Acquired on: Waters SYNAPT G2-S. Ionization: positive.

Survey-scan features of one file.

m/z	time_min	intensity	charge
361.7930	16.29	1.3e3	-
365.7897	16.29	1.1e3	-
376.8197	16.29	8.0e2	-
363.7886	16.37	5.8e3	-
217.8595	16.37	4.6e3	-
395.7607	16.37	1.4e3	-
420.7512	16.37	8.7e2	-
318.8250	16.37	8.5e2	-
390.7543	16.37	8.2e2	-
215.8641	16.37	6.2e2	-
295.8362	16.43	2.9e3	-
347.8165	16.43	2.0e3	-
408.7891	16.43	1.6e3	-
412.7623	16.43	1.4e3	1
262.8607	16.43	1.0e3	-
280.8341	16.43	9.8e2	-
435.7535	16.43	9.0e2	-
334.7883	16.43	8.2e2	-
309.8519	16.43	7.3e2	-
544.3348	16.43	7.0e2	-
512.6898	16.43	6.9e2	-
403.7820	16.43	4.7e2	-
566.3191	16.43	4.5e2	-
235.8699	16.43	4.5e2	-
413.2643	16.48	2.9e3	-
518.3188	16.48	1.9e3	-
348.0692	16.48	1.6e3	-
240.8837	16.48	9.3e2	-
345.8171	16.48	4.1e2	-
542.3192	16.56	7.2e2	-
353.8334	16.56	6.9e2	-
434.7443	16.56	6.7e2	-
350.7969	16.56	4.7e2	-
317.8176	16.62	8.7e2	-
355.8029	16.62	7.4e2	-
396.7915	16.62	6.7e2	-
417.7777	16.62	5.7e2	-
546.3442	16.62	5.6e2	-
429.2401	16.62	5.5e2	-
440.7633	16.62	4.5e2	-
